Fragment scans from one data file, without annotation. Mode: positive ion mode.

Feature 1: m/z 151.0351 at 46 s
45.034: 15
58.064: 11
58.066: 10
66.019: 483
68.982: 999
82.013: 115
86.992: 43
110.009: 580

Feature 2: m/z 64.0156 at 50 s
64.016: 999

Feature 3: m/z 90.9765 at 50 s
46.986: 222
73.083: 999

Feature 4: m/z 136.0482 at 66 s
55.018: 150
72.044: 999
94.065: 186
108.063: 132
136.049: 869

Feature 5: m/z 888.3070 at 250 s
103.039: 34
127.039: 627
145.050: 34
151.088: 24
169.047: 21
181.049: 19
187.060: 12
191.062: 16
194.050: 13
207.068: 22
217.074: 14
289.093: 18
306.133: 13
307.101: 27
307.112: 58
324.138: 514
325.137: 29
433.135: 999
433.156: 15
565.176: 398
565.189: 73
566.763: 17
641.312: 14
753.318: 16
754.368: 22
809.065: 16
870.340: 13
888.308: 332

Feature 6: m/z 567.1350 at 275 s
116.071: 203
159.078: 445
177.054: 842
261.123: 253
350.086: 187
350.137: 188
369.085: 204
380.084: 273
381.084: 387
398.097: 314
405.093: 202
415.104: 211
417.118: 191
428.100: 247
446.116: 335
450.174: 200
457.115: 320
459.118: 248
471.125: 271
483.109: 232
487.119: 202
501.137: 256
513.125: 254
521.263: 272
531.140: 472
532.230: 315
549.152: 999
549.170: 404

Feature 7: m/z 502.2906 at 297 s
70.065: 40
72.081: 323
97.029: 34
112.112: 24
137.060: 86
147.075: 22
155.033: 15
165.002: 22
178.082: 19
182.150: 19
192.135: 22
195.084: 30
235.143: 75
236.128: 332
243.135: 17
250.141: 17
306.214: 30
306.219: 14
307.205: 26
324.225: 17
342.145: 18
347.144: 19
367.216: 14
431.211: 16
448.184: 35
470.161: 13
485.265: 62
502.291: 999

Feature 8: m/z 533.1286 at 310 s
175.120: 11
270.054: 25
285.076: 999
533.129: 150

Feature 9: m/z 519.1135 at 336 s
271.060: 999
433.117: 12
519.113: 306

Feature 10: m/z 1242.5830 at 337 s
247.131: 62
319.249: 67
337.256: 29
462.273: 129
480.279: 423
498.289: 654
500.297: 39
516.296: 366
533.319: 112
533.329: 506
596.248: 152
596.263: 33
613.283: 999
613.598: 32
615.282: 30
681.242: 79
910.502: 106
995.574: 73
995.597: 42

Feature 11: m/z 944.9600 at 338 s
337.255: 22
460.249: 37
462.271: 291
480.278: 398
481.288: 28
498.288: 471
498.302: 94
515.313: 21
515.321: 87
516.298: 150
533.327: 355
596.256: 73
613.284: 999
614.295: 61
853.906: 35
870.427: 43
870.449: 22
902.393: 113
902.888: 73
910.898: 61
910.913: 283
919.420: 702
923.156: 35
926.866: 17
927.934: 230
927.952: 58
928.642: 20
936.442: 18

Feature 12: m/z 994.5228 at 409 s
93.969: 64
325.111: 40
355.262: 339
356.119: 36
366.213: 38
373.275: 999
391.281: 184
391.287: 72
408.311: 350
426.330: 44
427.335: 32
438.226: 56
473.231: 50
506.281: 263
527.178: 144
604.241: 128
714.783: 119
781.551: 36
781.568: 74
879.530: 171
880.004: 35
896.539: 54
897.528: 117
899.469: 38
914.571: 74
977.494: 87
977.526: 45
994.524: 606

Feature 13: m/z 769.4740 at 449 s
145.102: 408
286.169: 224
295.099: 999
423.287: 738
439.354: 467
441.371: 676
457.363: 767
457.369: 861
537.356: 437
589.409: 176
593.263: 311
593.404: 273
602.361: 250
698.371: 256
751.328: 542

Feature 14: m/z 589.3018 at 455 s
194.088: 26
238.105: 35
254.149: 39
269.127: 56
283.230: 20
291.181: 41
299.139: 40
301.156: 69
332.130: 36
333.188: 26
346.194: 95
348.207: 155
348.211: 20
360.303: 33
392.195: 23
406.212: 115
406.224: 29
421.238: 72
434.274: 26
447.216: 39
449.186: 52
464.217: 413
466.238: 34
518.315: 30
554.262: 24
557.361: 28
571.290: 36
589.301: 999

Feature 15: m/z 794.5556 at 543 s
217.122: 13
325.253: 65
335.236: 16
353.249: 37
371.258: 572
372.271: 16
389.269: 600
406.295: 999
777.533: 13
794.562: 25

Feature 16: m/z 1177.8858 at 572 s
167.107: 11
195.136: 16
203.178: 13
263.205: 10
297.259: 13
339.268: 49
357.279: 909
375.289: 231
767.582: 68
785.591: 999
789.102: 13

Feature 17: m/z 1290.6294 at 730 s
581.244: 41
637.305: 999
654.332: 375
972.481: 32

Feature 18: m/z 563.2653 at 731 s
490.236: 16
504.252: 35
563.265: 999

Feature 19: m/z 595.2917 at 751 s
507.240: 11
535.270: 70
595.291: 999

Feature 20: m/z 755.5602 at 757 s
108.013: 14
126.022: 374
135.079: 17
135.116: 35
159.116: 23
171.116: 16
191.143: 22
215.144: 20
223.150: 18
241.162: 18
246.143: 17
261.184: 19
302.141: 21
309.256: 24
325.112: 28
337.254: 96
355.266: 73
392.269: 29
427.387: 14
462.271: 268
480.279: 999
498.289: 477
565.512: 15
668.940: 21
668.953: 19
720.515: 23
738.536: 106
755.561: 66

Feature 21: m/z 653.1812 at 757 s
295.247: 11
494.154: 10
520.133: 282
534.153: 16
552.166: 16
578.143: 34
593.167: 13
594.169: 50
638.156: 11
653.182: 999

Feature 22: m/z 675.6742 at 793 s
256.264: 71
338.342: 999
675.676: 21

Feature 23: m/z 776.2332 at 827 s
73.047: 515
81.068: 47
89.060: 32
147.067: 135
149.045: 102
207.034: 50
221.088: 61
223.064: 349
241.080: 37
266.999: 337
281.051: 425
297.083: 210
326.968: 50
339.037: 33
341.018: 500
355.071: 999
371.101: 815
389.111: 70
393.279: 44
415.038: 62
429.089: 300
445.122: 456
503.107: 182
519.136: 93
720.504: 41
741.191: 97
741.209: 54
776.232: 664
